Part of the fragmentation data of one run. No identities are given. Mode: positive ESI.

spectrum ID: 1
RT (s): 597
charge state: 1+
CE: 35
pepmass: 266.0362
# mz;Rel. Int.
136.0618;100
261.0318;55
243.0205;50
198.2167;39
158.9727;33
117.9803;32
56.0261;31
//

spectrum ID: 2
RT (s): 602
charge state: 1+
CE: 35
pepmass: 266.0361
# mz;Rel. Int.
136.0618;100
261.0300;56
224.9398;39
143.1498;31
170.1600;29
143.0574;28
//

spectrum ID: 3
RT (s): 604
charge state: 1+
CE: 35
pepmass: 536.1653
# mz;Rel. Int.
299.0623;100
281.0514;38
149.0452;27
503.1084;24
344.9770;23
415.0373;22
167.0556;18
73.0468;12
359.0292;11
519.1392;10
283.0308;8
91.0574;8
239.0957;7
225.0434;6
221.0846;6
223.0640;4
//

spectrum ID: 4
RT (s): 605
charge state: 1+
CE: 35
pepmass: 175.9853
# mz;Rel. Int.
118.0862;100
116.9720;22
152.9692;15
104.9717;14
//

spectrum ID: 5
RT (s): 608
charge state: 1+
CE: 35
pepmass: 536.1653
# mz;Rel. Int.
299.0626;100
281.0518;36
149.0451;26
503.1093;25
344.9774;22
167.0556;22
415.0381;21
73.0467;9
359.0295;8
519.1409;8
91.0574;7
283.0312;7
221.0849;7
239.0956;6
225.0438;6
536.1668;5
223.0640;4
//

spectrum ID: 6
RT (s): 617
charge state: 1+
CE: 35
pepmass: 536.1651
# mz;Rel. Int.
299.0622;100
281.0513;37
149.0450;27
344.9770;23
503.1087;23
415.0376;20
167.0554;19
73.0467;13
359.0289;11
91.0573;9
283.0310;8
519.1396;7
239.0952;7
221.0846;6
225.0429;5
223.0636;5
//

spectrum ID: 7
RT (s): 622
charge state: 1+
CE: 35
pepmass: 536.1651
# mz;Rel. Int.
299.0623;100
281.0515;36
149.0450;29
503.1087;26
344.9771;20
167.0555;18
415.0376;18
73.0467;11
359.0292;9
519.1400;9
91.0573;8
283.0309;7
239.0953;6
225.0434;6
536.1658;5
221.0846;5
223.0642;4
//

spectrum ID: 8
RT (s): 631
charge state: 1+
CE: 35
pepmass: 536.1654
# mz;Rel. Int.
299.0621;100
281.0514;37
149.0448;28
503.1088;27
344.9769;20
415.0375;19
167.0553;19
73.0466;11
359.0291;9
519.1400;8
225.0430;7
283.0307;6
91.0572;6
239.0952;6
221.0844;5
223.0636;5
536.1669;5
//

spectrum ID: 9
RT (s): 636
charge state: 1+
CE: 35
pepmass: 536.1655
# mz;Rel. Int.
299.0622;100
281.0514;34
503.1077;26
149.0451;26
344.9767;21
167.0555;19
415.0371;18
73.0468;10
519.1390;8
359.0291;8
91.0574;8
283.0309;7
536.1661;6
225.0430;5
221.0848;5
239.0954;5
//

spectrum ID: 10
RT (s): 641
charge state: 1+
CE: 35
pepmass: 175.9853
# mz;Rel. Int.
118.0864;100
116.9720;54
152.9691;25
103.8861;15
//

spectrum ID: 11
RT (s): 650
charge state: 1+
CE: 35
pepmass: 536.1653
# mz;Rel. Int.
299.0623;100
281.0515;31
503.1091;29
149.0449;27
415.0375;20
344.9770;20
167.0554;19
359.0291;10
519.1396;10
73.0466;9
239.0951;7
91.0572;7
283.0309;6
225.0433;6
536.1671;6
223.0639;5
221.0842;5
//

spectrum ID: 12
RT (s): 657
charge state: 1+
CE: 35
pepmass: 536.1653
# mz;Rel. Int.
299.0623;100
281.0515;36
149.0449;29
503.1089;28
344.9770;20
167.0554;19
415.0377;18
359.0291;12
73.0466;9
225.0432;7
91.0572;7
283.0308;7
519.1400;7
239.0952;6
536.1675;6
221.0846;5
223.0641;5
//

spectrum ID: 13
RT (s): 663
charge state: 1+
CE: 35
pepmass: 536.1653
# mz;Rel. Int.
299.0623;100
281.0514;34
149.0449;27
503.1084;24
344.9772;20
415.0376;20
167.0554;18
73.0467;10
359.0290;10
519.1392;8
221.0845;7
91.0573;6
225.0432;6
223.0640;5
283.0308;5
239.0955;5
//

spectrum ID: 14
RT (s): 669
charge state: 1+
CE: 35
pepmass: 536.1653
# mz;Rel. Int.
299.0624;100
281.0516;37
149.0451;25
503.1090;25
344.9771;21
167.0555;19
415.0377;19
359.0294;12
73.0467;12
283.0311;9
519.1398;8
91.0574;7
221.0846;6
239.0956;5
225.0436;5
536.1677;4
223.0643;4
//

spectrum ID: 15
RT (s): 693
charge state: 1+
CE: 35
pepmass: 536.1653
# mz;Rel. Int.
299.0626;100
281.0517;33
149.0451;25
503.1094;22
344.9773;20
415.0381;18
167.0556;17
73.0468;9
359.0294;8
91.0574;7
283.0313;7
519.1411;7
239.0957;7
221.0850;6
225.0437;6
223.0641;5
536.1660;4
//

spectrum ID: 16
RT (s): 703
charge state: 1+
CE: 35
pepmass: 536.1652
# mz;Rel. Int.
299.0622;100
281.0515;28
149.0449;24
503.1087;24
344.9771;19
167.0554;19
415.0376;18
73.0467;10
359.0292;9
519.1399;7
91.0573;7
283.0308;6
225.0431;6
221.0845;6
239.0955;6
536.1669;5
223.0641;5
//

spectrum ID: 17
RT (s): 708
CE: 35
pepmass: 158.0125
# mz;Rel. Int.
58.0652;100
112.0759;77
87.0441;76
70.0652;75
95.0856;65
98.9752;61
141.1022;60
116.9860;54
140.0717;44
72.0444;43
113.0711;38
100.0754;35
98.0232;35
133.9212;34
118.0856;32
112.1124;31
//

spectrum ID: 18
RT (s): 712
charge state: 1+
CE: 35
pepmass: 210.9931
# mz;Rel. Int.
145.9664;100
163.9771;72
187.9771;70
95.0853;70
205.9885;70
85.1013;54
138.1422;47
70.0564;46
//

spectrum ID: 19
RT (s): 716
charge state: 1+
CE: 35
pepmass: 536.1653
# mz;Rel. Int.
299.0622;100
281.0514;38
149.0449;30
503.1088;29
415.0375;21
167.0553;19
344.9770;19
359.0290;12
519.1402;10
73.0466;10
91.0572;9
239.0952;8
283.0312;7
223.0639;6
221.0846;5
225.0429;5
536.1666;4
//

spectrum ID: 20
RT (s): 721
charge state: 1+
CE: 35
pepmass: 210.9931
# mz;Rel. Int.
151.1118;100
202.9690;80
109.0647;75
153.0909;71
205.9891;69
116.9047;68
96.8748;67
100.1028;64
94.8937;63
67.0055;61
72.8863;57
//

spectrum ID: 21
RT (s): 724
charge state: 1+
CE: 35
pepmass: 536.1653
# mz;Rel. Int.
299.0627;100
300.0633;89
504.1096;55
282.2799;45
416.0384;40
282.0521;35
149.0452;32
281.0521;30
167.0556;23
520.1407;17
344.9771;17
73.0468;15
345.9786;13
281.2961;12
360.0311;12
91.0574;10
299.3063;7
359.0297;7
225.0434;6
370.9734;6
74.0368;6
150.0448;5
//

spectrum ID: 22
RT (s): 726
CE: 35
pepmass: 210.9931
# mz;Rel. Int.
178.2883;100
163.9770;43
141.5354;42
162.5695;35
74.5302;35
54.5730;35
72.2953;33
77.3583;32
//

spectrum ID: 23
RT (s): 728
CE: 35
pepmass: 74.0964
# mz;Rel. Int.
74.0965;100
56.0495;4
//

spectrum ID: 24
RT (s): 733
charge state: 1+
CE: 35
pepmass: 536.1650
# mz;Rel. Int.
299.0623;100
281.0515;35
149.0449;28
503.1086;28
344.9770;22
415.0374;18
167.0553;16
359.0292;10
519.1399;10
91.0572;9
73.0467;8
283.0309;8
225.0432;6
239.0952;5
536.1679;5
223.0638;4
221.0843;4
//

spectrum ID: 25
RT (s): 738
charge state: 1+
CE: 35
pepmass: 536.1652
# mz;Rel. Int.
299.0622;100
281.0514;34
149.0448;25
503.1088;24
344.9769;20
167.0553;18
415.0374;17
359.0291;10
73.0466;9
519.1402;8
239.0950;8
221.0847;7
283.0307;7
91.0572;6
225.0429;5
223.0638;5
536.1673;4
//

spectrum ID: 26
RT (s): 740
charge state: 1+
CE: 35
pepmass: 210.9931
# mz;Rel. Int.
81.0698;100
87.0440;81
163.9772;80
202.8598;75
188.0664;73
117.8627;69
146.9675;68
55.8921;68
95.0855;66
78.9493;66
//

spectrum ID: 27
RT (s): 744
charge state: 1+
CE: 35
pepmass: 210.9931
# mz;Rel. Int.
145.9668;100
81.0698;89
151.1119;75
163.9769;64
54.9655;59
75.0176;58
//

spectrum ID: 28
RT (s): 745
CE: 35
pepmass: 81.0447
# mz;Rel. Int.
54.0338;100
81.0447;91
79.0541;52
62.0888;37
//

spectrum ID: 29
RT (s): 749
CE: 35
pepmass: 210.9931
# mz;Rel. Int.
163.9776;100
132.0678;59
123.0805;58
54.0714;55
54.0243;52
//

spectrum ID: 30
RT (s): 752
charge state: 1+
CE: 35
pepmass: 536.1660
# mz;Rel. Int.
299.0623;100
281.0515;35
149.0448;29
503.1092;25
415.0375;20
344.9773;20
167.0554;19
359.0290;10
73.0467;10
519.1398;8
283.0309;7
239.0954;6
91.0573;6
536.1672;6
225.0432;5
221.0844;5
//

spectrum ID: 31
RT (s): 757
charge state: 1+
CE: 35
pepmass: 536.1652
# mz;Rel. Int.
299.0622;100
281.0514;32
149.0449;26
503.1083;22
344.9769;21
415.0374;17
167.0553;16
73.0467;10
359.0287;10
519.1388;8
239.0951;7
225.0431;6
91.0572;6
221.0849;5
283.0311;5
//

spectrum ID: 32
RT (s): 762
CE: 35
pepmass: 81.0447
# mz;Rel. Int.
54.0339;100
79.0544;98
62.0888;73
53.0387;36
72.8929;33
//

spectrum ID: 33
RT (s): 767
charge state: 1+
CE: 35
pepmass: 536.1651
# mz;Rel. Int.
299.0623;100
281.0514;34
149.0449;30
344.9771;24
503.1089;24
415.0376;20
167.0553;16
359.0298;10
73.0467;9
519.1401;8
225.0431;7
283.0308;7
91.0572;7
239.0953;6
221.0844;5
223.0638;5
536.1683;4
//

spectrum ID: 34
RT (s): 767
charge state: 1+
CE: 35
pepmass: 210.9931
# mz;Rel. Int.
95.0854;100
145.9669;90
123.1167;62
163.9769;61
164.9771;57
119.9571;55
68.9945;44
74.0931;44
149.9247;42
93.0700;42
59.0810;40
114.0914;38
//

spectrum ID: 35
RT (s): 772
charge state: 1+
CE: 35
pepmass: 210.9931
# mz;Rel. Int.
151.1118;100
119.9572;100
95.0494;71
123.1169;70
187.9925;68
188.9178;60
123.0803;57
70.1004;52
//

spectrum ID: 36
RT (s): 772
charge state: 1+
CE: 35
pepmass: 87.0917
# mz;Rel. Int.
87.0916;100
70.0651;7
//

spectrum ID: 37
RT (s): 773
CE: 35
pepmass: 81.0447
# mz;Rel. Int.
54.0338;100
79.0542;100
53.0384;73
58.8979;57
62.0886;45
//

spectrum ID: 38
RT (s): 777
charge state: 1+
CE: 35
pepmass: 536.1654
# mz;Rel. Int.
299.0623;100
281.0515;34
503.1088;28
149.0450;27
344.9771;21
415.0377;20
167.0554;19
73.0467;10
359.0293;8
519.1394;8
91.0573;7
283.0309;7
239.0951;7
225.0431;6
221.0845;5
223.0641;4
//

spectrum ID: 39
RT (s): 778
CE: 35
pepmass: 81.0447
# mz;Rel. Int.
54.0338;100
81.0446;52
79.0543;45
62.0886;35
53.0386;31
//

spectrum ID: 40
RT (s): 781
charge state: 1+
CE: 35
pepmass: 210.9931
# mz;Rel. Int.
151.1121;100
119.9572;87
163.9773;81
145.9675;77
81.0700;77
187.9778;72
67.0542;70
107.0859;69
95.1195;64
123.0802;59
121.0758;57
70.0997;57
119.0861;54
113.8406;54
74.9785;50
93.0290;49
//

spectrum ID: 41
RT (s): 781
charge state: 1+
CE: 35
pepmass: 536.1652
# mz;Rel. Int.
299.0623;100
281.0515;37
503.1085;28
149.0450;25
344.9769;21
167.0554;19
415.0374;18
73.0467;12
359.0293;9
225.0434;7
519.1403;7
91.0573;6
239.0956;6
283.0310;6
221.0846;4
536.1666;4
223.0641;4
//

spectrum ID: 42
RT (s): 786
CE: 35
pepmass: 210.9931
# mz;Rel. Int.
145.9669;100
119.9572;99
163.9769;87
81.0698;77
205.9881;67
151.1118;65
119.0858;52
55.0541;50
207.9227;50
111.0556;48
98.0952;46
123.0806;46
158.8685;45
113.8404;43
54.0230;42
75.0566;40
//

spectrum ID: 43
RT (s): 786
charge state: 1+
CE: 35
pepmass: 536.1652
# mz;Rel. Int.
299.0621;100
281.0515;38
149.0449;26
503.1082;23
167.0553;20
344.9769;20
415.0374;17
73.0467;11
359.0289;10
283.0305;9
91.0572;8
225.0432;7
239.0952;7
519.1392;7
221.0847;5
223.0639;5
//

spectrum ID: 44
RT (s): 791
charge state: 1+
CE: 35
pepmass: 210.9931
# mz;Rel. Int.
119.9577;100
81.0698;76
163.9769;64
95.0856;64
123.0806;64
109.1014;62
145.9669;62
123.1170;56
164.9780;53
107.0855;53
147.1171;49
165.1281;48
160.9842;45
124.0745;42
61.0120;37
//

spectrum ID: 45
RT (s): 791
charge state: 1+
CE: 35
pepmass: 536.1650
# mz;Rel. Int.
299.0623;100
281.0515;32
149.0450;24
503.1088;22
415.0375;19
167.0554;18
344.9770;17
73.0467;9
359.0289;9
519.1400;7
283.0308;7
91.0573;6
225.0432;6
221.0845;5
223.0640;5
536.1657;5
239.0954;4
//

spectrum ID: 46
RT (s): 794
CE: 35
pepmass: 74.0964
# mz;Rel. Int.
74.0964;100
56.0495;2
//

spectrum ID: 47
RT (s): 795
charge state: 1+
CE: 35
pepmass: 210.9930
# mz;Rel. Int.
119.9572;100
95.0856;86
145.9666;84
81.0699;83
109.0649;78
109.1015;74
163.9767;71
85.9454;70
67.8933;69
107.0856;68
146.9667;64
55.0543;64
69.0700;63
99.0444;56
79.0540;56
187.9774;54
198.1082;53
72.9561;49
//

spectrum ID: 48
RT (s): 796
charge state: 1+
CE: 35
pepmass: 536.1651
# mz;Rel. Int.
299.0623;100
281.0515;35
149.0450;27
503.1088;26
344.9768;20
415.0378;19
167.0554;16
359.0289;11
73.0467;8
519.1391;7
91.0573;6
225.0432;6
283.0307;6
223.0637;5
221.0847;5
239.0954;5
536.1666;4
//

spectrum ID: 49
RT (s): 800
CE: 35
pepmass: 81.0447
# mz;Rel. Int.
54.0338;100
81.0447;52
79.0542;17
53.0386;7
62.0886;6
//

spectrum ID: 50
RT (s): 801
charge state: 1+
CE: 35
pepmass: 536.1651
# mz;Rel. Int.
299.0623;100
281.0515;34
149.0449;27
503.1087;26
415.0377;20
167.0554;19
344.9770;19
359.0290;11
519.1406;10
73.0467;8
91.0573;7
536.1668;6
283.0311;6
239.0953;5
223.0640;5
221.0841;5
225.0430;5
//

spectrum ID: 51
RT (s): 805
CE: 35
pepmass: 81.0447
# mz;Rel. Int.
54.0338;100
81.0446;50
79.0541;21
53.0385;11
72.0545;7
//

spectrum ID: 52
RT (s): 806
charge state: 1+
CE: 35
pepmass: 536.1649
# mz;Rel. Int.
299.0624;100
281.0516;34
149.0450;32
503.1088;25
344.9772;23
167.0554;19
415.0379;17
359.0291;11
73.0467;10
283.0309;9
519.1398;8
91.0572;7
221.0846;6
225.0434;6
239.0955;5
536.1664;5
223.0640;5
//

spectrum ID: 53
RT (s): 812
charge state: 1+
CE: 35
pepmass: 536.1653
# mz;Rel. Int.
299.0622;100
281.0514;35
503.1088;22
149.0449;21
344.9771;19
415.0375;18
167.0553;17
359.0292;10
73.0466;9
519.1401;8
91.0572;7
283.0305;7
239.0956;7
221.0844;6
536.1659;5
225.0433;5
223.0637;4
//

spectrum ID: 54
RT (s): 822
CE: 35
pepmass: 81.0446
# mz;Rel. Int.
54.0338;100
81.0447;51
79.0542;31
53.0386;19
51.9811;8
//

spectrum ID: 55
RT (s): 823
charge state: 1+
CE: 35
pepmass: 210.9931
# mz;Rel. Int.
205.9880;100
163.9773;90
81.0698;83
93.0699;70
187.9945;67
119.9573;66
151.1121;64
145.9671;62
67.0542;55
109.0649;53
133.1013;50
95.0856;49
164.9774;49
109.1013;49
193.1703;47
55.0541;46
69.0700;45
193.1228;45
83.0856;42
137.0599;41
147.1168;40
//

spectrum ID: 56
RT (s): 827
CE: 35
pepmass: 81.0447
# mz;Rel. Int.
54.0338;100
81.0447;51
79.0542;43
53.0386;22
62.0887;18
//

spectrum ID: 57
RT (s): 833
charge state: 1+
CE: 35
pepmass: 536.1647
# mz;Rel. Int.
299.0623;100
281.0515;30
149.0450;27
503.1087;26
415.0376;20
167.0553;19
344.9770;18
73.0467;9
519.1401;9
359.0292;9
91.0573;7
239.0951;7
225.0431;7
283.0306;6
536.1669;5
223.0638;5
221.0846;4
//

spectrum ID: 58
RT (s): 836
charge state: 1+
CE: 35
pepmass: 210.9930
# mz;Rel. Int.
163.9773;100
119.9572;82
95.0854;67
123.0808;64
145.9669;61
81.0699;41
91.0544;40
151.1120;38
164.9774;38
110.0971;37
205.9878;37
153.0917;36
109.1012;36
197.9748;34
133.1015;33
147.1171;33
70.0651;32
77.9921;31
55.0542;29
60.9591;29
141.0908;28
103.9552;27
//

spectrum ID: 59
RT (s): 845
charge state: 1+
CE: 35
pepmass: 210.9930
# mz;Rel. Int.
163.9774;100
205.9883;83
119.9569;71
109.1013;63
164.9777;54
85.9454;52
137.9676;50
123.0807;47
193.1711;47
153.0907;47
81.0698;45
93.0697;43
146.9666;43
182.1280;43
135.0802;39
145.9667;38
165.1273;37
138.8744;36
119.1508;35
136.1402;35
//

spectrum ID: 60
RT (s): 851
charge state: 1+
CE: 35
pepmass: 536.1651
# mz;Rel. Int.
299.0622;100
281.0514;33
149.0449;27
503.1087;26
344.9772;18
415.0378;16
167.0553;14
73.0467;10
359.0290;10
519.1396;10
283.0307;7
91.0572;7
239.0954;7
221.0845;5
536.1676;5
225.0432;4
223.0634;4
//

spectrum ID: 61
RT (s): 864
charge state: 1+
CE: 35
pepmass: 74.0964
# mz;Rel. Int.
74.0964;100
56.0495;2
//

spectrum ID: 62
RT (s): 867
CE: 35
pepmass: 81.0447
# mz;Rel. Int.
54.0338;100
81.0446;59
79.0541;17
53.0386;7
57.9811;4
//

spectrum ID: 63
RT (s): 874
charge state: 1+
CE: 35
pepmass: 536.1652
# mz;Rel. Int.
299.0623;100
281.0515;34
149.0450;28
503.1088;27
415.0378;22
344.9770;17
167.0554;17
359.0291;11
73.0467;9
519.1402;8
221.0847;7
91.0572;7
283.0308;7
536.1669;6
239.0955;6
225.0429;5
223.0636;4
//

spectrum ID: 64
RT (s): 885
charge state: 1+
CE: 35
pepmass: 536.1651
# mz;Rel. Int.
299.0623;100
281.0514;34
149.0449;32
503.1088;24
344.9771;21
167.0553;20
415.0376;18
73.0467;10
359.0291;9
519.1393;8
91.0572;7
283.0309;7
225.0434;6
239.0951;5
536.1672;5
221.0846;4
341.0178;4
223.0644;4
//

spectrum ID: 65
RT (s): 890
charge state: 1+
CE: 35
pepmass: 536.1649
# mz;Rel. Int.
299.0623;100
281.0515;39
503.1090;28
149.0450;27
415.0375;21
167.0554;19
344.9771;19
73.0467;11
359.0292;10
519.1398;9
283.0309;9
536.1665;8
239.0954;7
91.0572;7
225.0431;6
221.0844;4
223.0640;4
//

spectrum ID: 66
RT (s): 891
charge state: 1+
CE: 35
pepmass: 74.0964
# mz;Rel. Int.
74.0965;100
56.0495;2
//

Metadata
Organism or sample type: Homo sapiens
Instrument: Thermo Orbitrap Fusion Lumos Tribrid
Study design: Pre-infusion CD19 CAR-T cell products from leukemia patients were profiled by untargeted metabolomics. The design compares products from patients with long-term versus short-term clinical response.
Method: HILIC positive mode
Clinical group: leukemia
Material: pre-infusion CD19 CAR-T cells
Sample: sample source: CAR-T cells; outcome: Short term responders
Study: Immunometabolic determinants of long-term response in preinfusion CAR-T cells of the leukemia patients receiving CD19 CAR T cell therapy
